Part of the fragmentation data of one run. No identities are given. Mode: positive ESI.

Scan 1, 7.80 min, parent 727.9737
89.0608	7
133.0878	11
155.0721	2
177.1149	4
239.2402	2
283.2676	100
284.2711	20
285.2741	2
287.1532	2
349.1884	2
393.2155	2
437.2411	3
481.2695	3

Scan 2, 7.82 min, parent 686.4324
89.0609	6
133.0875	11
155.0733	2
177.1142	4
239.2402	3
243.1258	2
283.2675	99
284.2712	20
285.2740	2
393.2173	2
437.2411	3
683.4168	10
683.9194	8
684.4172	4
686.4252	100

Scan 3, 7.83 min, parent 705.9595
89.0604	6
133.0880	12
177.1151	4
239.2391	3
283.2676	100
284.2715	20
287.1524	2

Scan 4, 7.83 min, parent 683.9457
89.0607	7
133.0871	11
177.1137	5
239.2402	3
243.1259	2
283.2675	100
284.2709	21
287.1532	2
393.2148	2
437.2435	2

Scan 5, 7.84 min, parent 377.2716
81.0712	4
95.0875	3
109.1033	2
112.9917	2
131.0028	9
149.0136	15
167.0243	7
206.1276	2
223.0495	2
319.1986	7
320.2030	4
337.2096	36
338.2128	18
339.2150	3
341.2032	2
355.2206	7
356.2255	3
377.2721	100

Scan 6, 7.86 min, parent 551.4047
95.0866	5
123.1186	4
131.0032	11
149.0138	20
167.0247	10
197.1225	28
206.1277	29
243.1467	15
263.2406	11
319.1998	13
337.2103	67
337.2791	7
338.2118	12
355.2221	10
374.2636	100
374.7657	51
375.2670	15
393.2364	7

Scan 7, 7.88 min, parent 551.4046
131.0035	19
149.0155	35
167.0253	14
184.0759	19
197.1222	29
206.1277	35
243.1454	16
263.2397	9
283.2664	11
319.2012	16
337.2109	92
337.2791	7
338.2155	18
355.2216	10
374.2643	100
374.7655	58
375.2658	14
393.2372	10

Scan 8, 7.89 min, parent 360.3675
91.0553	69
92.0588	5
119.0869	4
268.3034	91
269.3072	18
317.1841	3
335.1930	6
360.3678	100

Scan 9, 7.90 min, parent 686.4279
87.0461	1
89.0605	4
133.0874	9
177.1146	2
184.0772	2
243.1247	1
261.1345	1
283.1822	1
283.2670	61
284.2698	11
285.2729	2
305.1628	1
335.1676	2
437.2393	2
683.4135	7
683.9130	5
684.4207	2
686.4242	100

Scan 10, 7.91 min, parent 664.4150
89.0608	4
133.0876	5
155.0719	2
177.1142	3
184.0749	6
199.0978	1
239.2446	2
243.1234	2
283.1863	1
283.2668	58
284.2703	13
285.2756	2
287.1543	2
393.2131	1
661.4031	9
661.9034	4
662.4032	2
664.4105	100

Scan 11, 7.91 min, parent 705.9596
89.0600	6
133.0873	11
155.0710	3
177.1147	5
184.0741	4
217.1094	2
239.2391	3
243.1269	3
283.2674	100
284.2708	23
285.2736	3
348.2945	4
349.1873	3
393.2167	2
437.2380	3
481.2706	3
642.3922	3
703.4860	2

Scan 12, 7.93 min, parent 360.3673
91.0552	59
92.0586	6
119.0865	7
268.3041	96
269.3050	14
360.3668	100

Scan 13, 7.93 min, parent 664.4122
89.0595	4
133.0868	5
177.1142	3
184.0756	3
199.0975	2
235.1496	3
239.2391	2
283.2668	61
284.2694	11
393.2151	2
437.2406	2
450.3191	14
450.8205	8
451.3202	3
661.4030	4
661.9005	2
662.4018	2
664.4105	100

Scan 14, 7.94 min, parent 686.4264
89.0603	4
133.0883	8
177.1160	3
184.0773	3
217.1096	2
239.2426	2
283.2673	69
284.2716	13
305.1588	2
309.2815	2
331.2291	3
393.2182	2
437.2449	3
653.3509	2
675.4769	2
683.4179	4
683.9096	3
686.4238	100

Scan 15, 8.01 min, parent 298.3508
88.0771	3
102.0948	7
256.2667	100
257.2700	23
298.3509	14

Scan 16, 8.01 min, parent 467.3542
155.0126	5
188.0720	25
189.0748	7
465.3566	6
467.3544	100

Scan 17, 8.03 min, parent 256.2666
88.0779	13
97.1015	2
102.0917	10
116.1079	5
116.9777	2
130.1249	2
135.9709	3
137.9618	2
157.9734	2
158.1551	3
158.9820	3
160.9797	2
166.9826	3
186.1897	2
190.0020	4
256.2672	100

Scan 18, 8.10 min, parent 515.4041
112.0296	10
121.0342	7
184.0749	9
223.0490	4
231.1458	9
313.2065	3
331.2207	9
350.2618	8
459.2509	4
512.3732	10
513.2440	4
513.3447	100

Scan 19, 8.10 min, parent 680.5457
133.0878	10
184.0750	29
283.2650	7
311.2987	47
312.3001	11
349.1864	4
350.2637	10
353.2698	100
354.2734	12
481.2683	5
569.3248	6
677.2986	4
677.4183	55
677.4849	25
677.9221	30
678.3427	4
678.4229	80
678.9284	37

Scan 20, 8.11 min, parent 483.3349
186.0660	5
227.0914	3
481.3684	5
483.3350	100

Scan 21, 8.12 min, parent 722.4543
89.0599	8
133.0869	11
177.1133	6
184.0742	14
283.2658	6
305.1601	3
311.2986	54
312.3006	11
313.2776	4
349.1892	5
373.2130	3
391.2865	7
437.2399	6
481.2660	7
525.2945	4
569.3156	5
719.4362	5
722.4535	100

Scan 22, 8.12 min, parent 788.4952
89.0606	6
133.0879	11
177.1140	4
184.0748	19
283.2654	5
305.1600	3
311.2985	49
312.3033	10
313.2993	3
349.1852	4
393.2101	4
437.2376	7
455.3563	5
481.2697	8
525.2937	5
569.3214	3
785.4844	3
788.4926	100

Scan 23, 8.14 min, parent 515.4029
112.0292	20
121.0345	5
131.0030	8
149.0142	13
167.0247	10
223.0509	30
231.1462	49
240.1522	12
313.2092	16
313.2797	7
331.2192	45
332.2224	8
350.2620	100
350.7642	53
351.2635	11
387.2465	34
388.2477	8
405.2576	15

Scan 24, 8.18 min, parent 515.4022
112.0293	18
121.0340	9
131.0023	7
149.0141	13
167.0234	7
223.0509	31
231.1457	52
240.1498	12
313.2086	18
313.2750	7
331.2201	46
332.2225	7
350.2622	100
350.7644	46
351.2646	12
387.2468	35
388.2507	8
405.2572	14

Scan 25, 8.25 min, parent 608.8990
87.0450	2
89.0607	7
95.0856	3
99.0440	2
133.0870	8
155.0721	3
177.1139	4
184.0752	4
283.2664	100
284.2705	19
285.2719	2
311.2982	7
349.1880	2
435.2232	2
437.2392	3
481.2628	2
606.7122	2

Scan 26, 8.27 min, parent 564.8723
89.0599	3
99.0452	3
133.0870	6
177.1141	2
283.2664	100
284.2692	19
285.2728	2
435.2245	2

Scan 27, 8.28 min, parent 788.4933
89.0605	3
133.0873	7
177.1142	3
184.0755	4
261.1332	1
267.2717	1
287.1508	1
305.1598	2
311.2980	44
312.3012	11
313.3039	2
349.1871	1
393.2133	2
437.2405	2
481.2682	3
525.2923	3
569.3202	1
788.4922	100

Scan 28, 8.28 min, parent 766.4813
89.0602	4
133.0871	8
177.1139	3
261.1342	2
287.1518	1
305.1603	2
311.2982	51
312.3015	11
313.3027	2
331.1782	1
349.1878	2
393.2130	2
437.2402	3
481.2666	4
483.3707	1
525.2928	2
569.3188	1
766.4790	100

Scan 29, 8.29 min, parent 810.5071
89.0605	5
133.0871	8
177.1135	4
184.0749	2
261.1332	2
287.1523	1
305.1601	2
311.2985	55
312.3016	14
313.3049	2
331.1808	1
349.1876	2
393.2132	2
437.2398	3
481.2678	4
525.2927	3
569.3190	2
810.5061	100

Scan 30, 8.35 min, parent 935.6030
89.0605	1
133.0872	1
283.2666	10
284.2699	7
285.2729	1
931.6512	1
932.6542	1
935.6032	100

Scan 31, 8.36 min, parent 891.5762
133.0871	1
283.2667	7
284.2706	5
285.2730	1
311.2989	1
887.6251	1
888.6276	1
891.5772	100

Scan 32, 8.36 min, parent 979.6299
89.0603	5
133.0871	14
177.1141	7
221.1405	2
283.2668	100
284.2700	23
285.2731	3
327.2932	3
415.3453	2
961.6827	4
979.6304	65

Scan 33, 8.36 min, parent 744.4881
89.0604	7
133.0870	12
177.1140	5
305.1601	2
311.2985	100
312.3018	22
313.3056	3
331.1800	3
349.1875	2
437.2397	3
481.2681	3
741.4589	6
741.9588	5
742.4587	2

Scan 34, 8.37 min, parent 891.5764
133.0874	1
283.2668	7
284.2704	5
285.2734	1
311.2988	1
888.6281	1
891.5773	100

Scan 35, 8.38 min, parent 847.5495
283.2669	4
284.2698	4
285.2730	1
311.2982	1
847.5500	100

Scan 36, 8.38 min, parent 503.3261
89.0600	2
95.0872	2
133.0868	3
177.1138	2
283.2669	65
284.2703	16
285.2763	2
333.1942	2
377.2176	2
500.3135	2
500.8201	2
501.3144	2
503.3263	100

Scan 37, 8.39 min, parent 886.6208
89.0609	3
133.0873	8
155.0718	3
177.1134	3
283.2669	100
284.2701	20
869.5938	3
886.6212	7

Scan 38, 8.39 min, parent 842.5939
89.0603	3
133.0872	7
155.0721	3
177.1140	3
283.2671	100
284.2704	20
285.2738	2
311.2981	3
825.5688	4
826.5714	2
842.5943	7

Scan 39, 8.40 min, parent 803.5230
283.2669	3
284.2698	2
285.2726	1
311.2986	2
803.5236	100

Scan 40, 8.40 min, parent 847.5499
89.0603	1
133.0868	2
177.1146	1
283.2670	16
284.2704	6
285.2744	1
311.2984	3
847.5499	100

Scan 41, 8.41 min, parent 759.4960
283.2665	2
284.2698	2
311.2986	3
312.3015	1
759.4964	100

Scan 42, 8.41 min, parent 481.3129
89.0614	2
95.0856	5
109.0992	2
133.0901	3
161.0649	2
174.0756	2
177.1148	2
184.0776	2
196.0911	4
207.0533	2
283.2676	49
284.2719	10
321.1337	2
350.1835	2
478.3091	9
478.8044	7
479.3235	2
481.3133	100

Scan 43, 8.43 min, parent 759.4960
283.2660	1
284.2701	1
311.2985	3
312.3024	1
759.4958	100

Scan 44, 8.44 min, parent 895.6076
89.0601	1
133.0875	2
177.1144	1
283.2670	11
284.2701	8
285.2728	2
759.4980	1
891.5771	1
891.6566	1
892.5797	2
892.6577	1
893.5815	1
895.6078	100

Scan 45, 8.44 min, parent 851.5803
89.0605	1
133.0874	1
283.2667	8
284.2701	7
285.2726	1
847.6301	1
848.5519	1
848.6293	1
851.5811	100

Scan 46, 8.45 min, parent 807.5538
133.0875	1
283.2667	5
284.2700	5
285.2733	1
804.5269	1
807.5542	100

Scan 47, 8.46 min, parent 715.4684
89.0600	1
133.0871	1
184.0744	1
283.2660	6
284.2711	2
285.2735	1
311.2981	8
312.3007	2
715.4688	100

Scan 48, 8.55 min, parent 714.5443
89.0601	3
133.0877	6
177.1132	2
283.2665	100
284.2696	26
285.2734	3
714.5468	3

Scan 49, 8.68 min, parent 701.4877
177.1142	3
184.0784	5
306.2816	4
309.2782	4
311.2957	13
371.2346	3
409.2973	3
698.4612	13
699.4319	21
699.9385	9
701.4893	100

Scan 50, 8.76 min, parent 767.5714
133.0882	4
184.0747	100
195.0079	6
365.1126	6
395.2815	19
409.2978	4
754.5496	8
764.4322	4
764.5338	8
765.4571	6
765.5449	15
765.9771	4
767.5663	6

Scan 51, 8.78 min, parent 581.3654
85.1022	1
89.0606	2
99.0447	2
122.0589	2
155.0717	1
283.2663	1
311.2973	37
312.3013	10
313.3034	1
391.1956	1
393.2133	1
435.2206	1
523.2777	1
579.3940	1
581.3645	100

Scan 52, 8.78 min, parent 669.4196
89.0595	1
133.0864	3
166.0922	1
177.1149	1
184.0744	1
311.2975	44
312.3011	11
313.3038	1
435.2214	1
479.2507	1
523.2755	1
667.4418	1
669.4188	100

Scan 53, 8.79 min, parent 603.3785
89.0597	3
95.0866	2
99.0444	3
109.1024	2
133.0879	3
159.1174	2
165.0932	3
184.0740	2
221.1571	6
299.2060	2
311.2973	58
312.3004	11
393.2155	2
435.2232	2
479.2445	2
601.3676	2
601.4348	15
603.3783	100

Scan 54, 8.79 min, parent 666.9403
89.0603	4
99.0437	2
133.0859	7
155.0723	3
177.1141	3
311.2974	100
312.3009	21
313.3013	3
523.2766	2
663.4888	3

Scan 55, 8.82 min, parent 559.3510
95.0841	3
112.0300	3
149.0125	4
223.0515	6
245.1616	16
254.1644	5
311.2967	60
312.3002	17
341.2384	7
341.3076	3
359.2482	8
378.2930	37
378.7943	19
379.2954	6
415.2781	6
433.2859	2
557.4073	10
559.3518	100

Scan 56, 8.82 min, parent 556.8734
112.0281	7
131.0021	4
133.0879	4
149.0139	4
223.0496	7
245.1622	22
311.2973	100
312.3001	24
341.2375	8
341.3048	4
359.2486	10
360.2546	4
378.2923	51
378.7950	28
379.2964	8
415.2766	7
553.3745	5
554.3768	7

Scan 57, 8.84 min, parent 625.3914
311.2977	13
312.3012	3
393.9740	3
455.9919	2
475.9967	3
477.9934	4
540.0103	11
541.0127	2
558.0220	4
622.0343	100
623.0371	27
625.3917	26

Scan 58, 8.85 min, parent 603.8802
89.0604	2
99.0450	2
133.0872	2
311.2970	59
312.3006	14
313.3031	2
391.1975	1
435.2245	2
479.2488	2
523.2776	1
603.8798	100

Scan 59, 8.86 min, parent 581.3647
89.0604	1
99.0446	1
133.0872	1
311.2974	33
312.3012	8
313.3042	1
391.1978	1
435.2230	1
479.2520	1
581.3650	100

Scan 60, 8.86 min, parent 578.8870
89.0603	4
99.0448	3
133.0871	4
311.2975	100
312.3010	22
313.3036	3
391.1984	2
435.2252	3

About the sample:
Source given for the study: food metagenome
Acquired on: maXis
Preparation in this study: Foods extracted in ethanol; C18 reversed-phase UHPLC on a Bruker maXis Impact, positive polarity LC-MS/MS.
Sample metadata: extract: ethanol; method: C18 RP-UHPLC, positive mode, maXis Impact; dose: 10x dilution; material: food
Title: FOOD Project - Plate 1
